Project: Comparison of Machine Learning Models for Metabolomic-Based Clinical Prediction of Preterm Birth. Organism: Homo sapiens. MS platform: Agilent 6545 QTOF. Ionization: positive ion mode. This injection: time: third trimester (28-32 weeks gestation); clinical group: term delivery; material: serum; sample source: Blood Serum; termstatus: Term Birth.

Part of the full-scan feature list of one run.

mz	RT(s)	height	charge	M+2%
453.166	540	5.1e3	1	8
437.194	540	1.6e5	1	2
415.211	540	1.4e4	1	4
432.238	540	1.0e4	1	4
460.268	540	3.7e3	1	-
514.315	540	1.2e3	1	-
176.143	544	1.4e3	-	-
270.149	544	4.1e3	1	-
236.164	547	1.5e4	1	-
335.161	550	3.3e3	1	-
517.171	552	2.6e3	1	-
365.172	553	1.5e3	1	-
467.260	553	1.9e3	1	-
249.183	557	3.3e4	1	1
227.201	557	1.6e3	-	-
335.182	558	2.1e4	1	-
494.323	562	1.5e3	1	-
335.162	563	3.5e3	1	-
253.141	563	9.3e3	1	-
276.196	566	2.8e4	1	1
219.115	566	2.1e3	2	-
198.602	566	1.8e3	2	-
337.104	569	2.2e3	1	-
346.133	571	1.2e3	-	-
160.113	573	1.2e3	-	-
478.322	573	8.3e4	1	3
239.665	573	8.9e3	2	-
520.339	573	6.1e3	1	-
542.320	573	1.8e3	1	-
279.647	573	1.4e3	2	-
478.292	579	1.6e3	1	-
255.193	583	3.5e3	1	-
520.340	584	7.9e4	1	2
140.068	584	1.6e3	-	-
104.107	584	1.5e3	-	-
542.321	584	3.5e4	1	-
279.647	585	9.1e3	2	-
544.338	585	8.5e3	1	4
566.321	585	2.8e3	1	-
291.647	585	1.5e3	2	-
326.377	586	1.3e3	1	-
241.178	587	6.1e3	1	-
273.109	588	1.3e3	-	-
267.647	595	1.4e3	2	-
496.339	595	4.8e3	1	-
518.320	595	1.6e3	1	-
310.157	597	7.2e3	1	27
331.187	598	2.5e3	1	-
291.195	598	4.8e4	1	2
276.159	598	1.5e4	1	-
69.994	598	2.3e3	-	-
185.589	598	1.9e3	2	-
215.107	598	1.3e3	-	-
393.158	598	1.2e3	-	-
347.182	598	9.9e3	1	-
325.200	598	3.4e3	1	-
161.096	598	1.3e3	-	-
454.292	602	2.9e3	1	-
104.107	608	1.2e3	-	-
496.340	609	7.0e4	1	2
518.321	609	2.5e4	1	3
267.647	609	7.7e3	2	-
289.154	609	3.9e3	1	-
546.354	609	2.2e3	1	-
235.169	621	6.1e3	1	-
194.594	622	2.1e3	2	-
309.205	622	6.7e3	1	-
331.187	622	2.9e3	1	-
553.334	624	4.4e3	1	-
263.198	626	1.3e3	-	-
269.209	626	2.3e4	1	-
313.235	627	9.0e3	1	-
401.287	627	1.7e3	1	-
357.261	628	2.7e3	1	-
522.355	629	8.3e3	1	3
544.336	629	2.6e3	1	-
280.654	629	1.7e3	-	-
481.276	630	5.8e3	1	-
365.135	637	6.0e3	1	-
277.179	639	3.0e3	1	-
178.581	639	1.5e3	2	-
90.507	648	5.6e3	-	-
281.172	648	2.0e3	1	-
367.187	648	1.2e3	1	-
91.505	650	2.6e3	-	-
409.197	651	3.0e3	1	-
379.187	653	1.1e4	1	-
291.229	653	4.3e3	1	-
301.141	656	1.7e4	1	2
409.197	657	3.6e3	1	-
331.187	661	3.3e3	1	-
379.187	661	9.8e3	1	4
349.177	663	1.4e4	1	3
283.224	667	2.2e3	-	-
361.177	672	2.4e3	1	-
349.177	677	1.9e3	1	-
391.187	677	1.4e3	-	-
361.177	681	2.4e3	1	-
368.424	695	5.7e3	1	-
512.503	697	2.3e3	1	-
297.240	706	1.7e3	1	-
309.203	707	1.3e3	-	-
466.534	715	1.3e3	1	-
355.281	720	1.2e3	-	-
311.255	720	1.9e3	-	-
540.534	721	3.2e3	1	-
367.188	722	2.1e3	-	-
437.286	722	1.5e3	1	-
118.123	726	4.5e3	1	-
144.982	730	5.4e3	-	-
494.565	733	6.5e3	1	5
103.955	737	1.6e3	-	-
146.981	738	2.6e3	-	-
124.087	739	1.3e3	-	-
123.092	739	1.6e3	-	-
361.166	741	5.0e3	1	33
145.955	745	1.3e3	-	-
98.962	745	3.7e3	-	-
186.981	745	2.7e3	-	-
99.969	745	1.8e3	-	-
140.995	746	1.4e3	-	-
139.987	747	1.3e3	-	-
184.986	747	8.0e3	-	-
337.167	749	1.6e4	1	31
405.154	749	1.3e3	1	43
522.597	751	1.9e4	1	4
143.959	752	3.6e3	-	-
100.957	753	1.4e3	-	-
611.184	758	3.1e3	-	-
610.183	760	5.8e3	-	-
638.214	760	2.0e3	-	-
612.182	760	1.9e3	-	-
550.628	771	2.2e4	-	-
551.631	772	6.5e3	-	-
226.952	778	2.4e3	-	-
408.307	778	2.3e3	1	-
395.219	778	4.5e3	1	-
563.427	778	4.2e3	1	-
397.215	779	1.5e3	-	-
380.209	787	4.0e3	1	33
103.955	835	1.5e3	-	-
423.251	845	5.8e3	1	36
413.266	864	2.0e3	1	-
393.297	868	1.2e3	-	-
338.341	881	1.7e3	1	-
284.910	884	5.5e3	-	-
101.964	884	2.1e3	-	-
142.991	884	1.6e3	-	-
84.946	884	1.3e3	-	-
188.978	884	1.2e3	-	-
143.959	884	1.5e4	-	-
98.962	884	1.4e4	-	-
126.967	884	2.7e3	1	-
124.964	884	1.6e3	-	-
91.009	884	1.3e3	-	-
184.986	884	3.3e4	1	34
141.983	884	1.5e3	-	-
133.930	884	1.2e3	-	-
243.884	885	7.1e3	-	-
140.995	885	4.9e3	-	-
145.955	885	4.8e3	1	-
139.988	885	4.4e3	-	-
245.880	885	2.7e3	-	-
90.507	885	1.6e4	-	-
201.976	885	4.8e3	-	-
114.956	885	3.0e3	-	-
115.964	885	2.7e3	-	-
85.941	885	2.5e3	-	-
69.994	886	6.9e3	-	-
91.505	886	6.6e3	-	-
99.969	886	6.3e3	-	-
286.906	886	1.7e3	-	-
100.957	886	4.9e3	-	-
70.991	886	2.8e3	-	-
203.972	887	1.6e3	-	-
